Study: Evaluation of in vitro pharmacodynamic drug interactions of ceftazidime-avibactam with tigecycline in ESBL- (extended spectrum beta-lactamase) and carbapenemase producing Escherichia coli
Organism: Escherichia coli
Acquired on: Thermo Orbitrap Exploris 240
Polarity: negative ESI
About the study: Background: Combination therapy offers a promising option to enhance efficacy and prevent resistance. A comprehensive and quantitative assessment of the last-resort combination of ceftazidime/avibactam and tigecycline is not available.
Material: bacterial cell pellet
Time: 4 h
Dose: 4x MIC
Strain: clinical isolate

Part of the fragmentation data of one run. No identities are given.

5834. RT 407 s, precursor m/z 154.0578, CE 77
48.000 1000
62.038 35
84.782 34
98.323 35
120.561 36

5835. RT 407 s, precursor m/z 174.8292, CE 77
106.096 148
174.829 1000

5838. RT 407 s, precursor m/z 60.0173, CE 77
60.017 1000

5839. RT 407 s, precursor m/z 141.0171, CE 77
59.014 1000

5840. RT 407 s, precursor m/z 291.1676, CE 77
57.856 701
61.989 992
124.788 789
173.440 1000
201.459 775
227.885 764
233.723 763

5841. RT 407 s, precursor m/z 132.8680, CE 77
68.057 25
88.119 23
90.088 24
132.868 1000

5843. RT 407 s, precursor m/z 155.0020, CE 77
40.226 914
47.811 875
58.954 978
73.917 1000
116.422 931

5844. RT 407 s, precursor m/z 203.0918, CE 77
59.014 729
120.094 96
121.089 1000

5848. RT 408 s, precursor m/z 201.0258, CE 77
51.910 25
59.014 1000
61.989 51
157.036 44
201.026 74

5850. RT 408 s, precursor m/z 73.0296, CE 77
73.030 1000

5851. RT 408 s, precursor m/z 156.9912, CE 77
44.671 69
54.816 74
59.014 1000
59.590 70
71.727 88
72.284 75
96.352 80
147.816 71

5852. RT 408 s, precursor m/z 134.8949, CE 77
99.926 160
134.895 1000

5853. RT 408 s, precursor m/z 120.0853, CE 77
61.989 637
99.967 51
120.085 1000

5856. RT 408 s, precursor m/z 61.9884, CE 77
45.994 65
61.988 1000

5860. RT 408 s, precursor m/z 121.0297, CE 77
121.030 12
121.059 5
121.089 1000
121.112 6
121.126 6

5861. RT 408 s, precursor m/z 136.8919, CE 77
46.017 46
82.089 44
94.980 51
99.926 104
123.150 48
136.892 1000

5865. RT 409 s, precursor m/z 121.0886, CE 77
121.030 18
121.059 6
121.066 7
121.089 1000
121.111 8
121.126 6

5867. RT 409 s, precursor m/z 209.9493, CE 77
61.988 1000
209.949 142

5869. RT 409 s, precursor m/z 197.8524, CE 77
61.985 132
61.988 1000
83.953 66
116.072 472
153.915 76

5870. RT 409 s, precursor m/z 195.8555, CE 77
45.993 85
61.989 1000
63.965 68
101.548 71
145.623 84

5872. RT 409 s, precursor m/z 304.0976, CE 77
76.953 490
85.864 443
116.871 538
127.052 525
128.036 1000
195.241 450
203.049 470

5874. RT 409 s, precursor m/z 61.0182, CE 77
61.018 1000

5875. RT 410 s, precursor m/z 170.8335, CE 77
44.808 37
61.278 42
65.636 40
132.416 43
170.834 1000

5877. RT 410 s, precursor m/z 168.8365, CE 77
66.998 61
118.942 75
155.190 55
168.837 1000

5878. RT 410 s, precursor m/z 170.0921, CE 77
46.992 228
56.943 208
72.009 554
153.065 1000
170.093 665

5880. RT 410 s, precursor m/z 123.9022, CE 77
56.436 79
62.903 109
87.061 105
123.903 1000

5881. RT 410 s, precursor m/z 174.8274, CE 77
49.534 106
52.094 97
52.520 95
63.114 86
81.743 94
93.165 86
174.829 1000

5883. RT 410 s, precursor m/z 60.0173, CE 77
60.017 1000

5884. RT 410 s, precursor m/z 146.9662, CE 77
45.994 50
61.988 1000

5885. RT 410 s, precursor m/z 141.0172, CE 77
59.014 1000

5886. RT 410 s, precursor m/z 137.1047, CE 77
46.066 25
99.926 75
137.105 1000

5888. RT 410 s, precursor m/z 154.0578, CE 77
48.000 1000
48.781 34
123.412 40
148.832 34

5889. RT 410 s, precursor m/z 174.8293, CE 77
44.385 107
69.516 135
73.766 107
80.889 105
123.896 124
174.829 1000

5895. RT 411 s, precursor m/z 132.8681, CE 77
45.425 27
122.477 28
132.868 1000

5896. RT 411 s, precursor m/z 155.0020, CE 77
66.733 1000
149.203 984

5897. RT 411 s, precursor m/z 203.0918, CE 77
59.014 323
61.788 62
120.248 60
121.089 1000

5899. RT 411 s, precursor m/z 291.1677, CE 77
84.178 881
94.966 856
105.061 970
136.243 1000

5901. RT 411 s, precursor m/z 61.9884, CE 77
45.994 63
61.988 1000

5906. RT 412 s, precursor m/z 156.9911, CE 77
40.964 75
41.105 85
55.121 87
59.014 1000
69.481 84
78.599 83
89.752 90

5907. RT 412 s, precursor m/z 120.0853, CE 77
45.229 34
61.988 530
120.085 1000

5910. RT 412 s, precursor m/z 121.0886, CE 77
121.030 10
121.059 6
121.067 5
121.089 1000
121.112 7
121.126 7

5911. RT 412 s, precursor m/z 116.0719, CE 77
116.050 11
116.072 1000

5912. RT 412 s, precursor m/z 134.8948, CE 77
56.464 12
68.206 12
82.711 13
82.731 15
99.926 124
134.895 1000

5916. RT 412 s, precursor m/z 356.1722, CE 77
90.741 1000
145.976 949

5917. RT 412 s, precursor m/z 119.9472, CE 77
61.989 1000
83.951 69
96.877 81

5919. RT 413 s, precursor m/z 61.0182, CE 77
61.018 1000

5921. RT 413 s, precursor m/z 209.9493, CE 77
61.988 1000
90.073 32
111.883 26
189.991 35
209.950 236

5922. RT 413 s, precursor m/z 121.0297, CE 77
121.030 6
121.066 9
121.089 1000
121.125 5

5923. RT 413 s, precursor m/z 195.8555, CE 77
51.589 98
61.989 1000
88.191 94
88.786 109
96.426 125
99.376 87

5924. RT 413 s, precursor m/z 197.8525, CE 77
47.309 84
50.327 82
61.988 1000
64.858 90
95.347 93
114.265 84
116.072 630
129.593 97

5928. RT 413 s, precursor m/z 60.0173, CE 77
60.017 1000

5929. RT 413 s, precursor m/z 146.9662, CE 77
45.994 55
61.988 1000

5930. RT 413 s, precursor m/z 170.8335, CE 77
42.514 45
43.313 41
46.502 40
72.113 39
77.893 42
79.368 39
149.723 41
160.344 43
170.834 1000

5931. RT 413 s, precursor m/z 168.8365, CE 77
50.804 85
87.248 76
127.791 63
160.942 62
161.099 66
168.837 1000

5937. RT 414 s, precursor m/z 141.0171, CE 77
59.014 1000

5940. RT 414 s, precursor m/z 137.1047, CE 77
88.092 28
99.926 118
137.105 1000

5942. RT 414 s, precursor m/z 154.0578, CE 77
40.490 41
46.752 39
48.000 1000
62.730 43
75.518 42
103.991 43

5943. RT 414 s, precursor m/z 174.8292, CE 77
40.444 125
50.147 132
80.928 125
85.699 143
95.222 124
152.005 123
174.829 1000

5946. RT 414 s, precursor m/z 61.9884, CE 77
45.994 67
61.988 1000

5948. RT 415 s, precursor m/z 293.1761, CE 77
61.008 34
71.014 36
110.901 27
112.976 28
141.887 37
143.187 46
192.117 87
220.147 487
221.155 1000
236.106 632
236.134 54
241.954 39
268.104 31
270.267 35
293.179 49

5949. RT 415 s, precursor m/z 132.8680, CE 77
40.536 28
80.339 31
82.966 30
132.868 1000

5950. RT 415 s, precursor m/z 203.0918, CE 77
59.014 405
89.077 61
121.089 1000
129.023 60

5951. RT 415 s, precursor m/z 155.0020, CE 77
41.195 1000
41.429 741
64.780 980
78.053 784
78.872 830
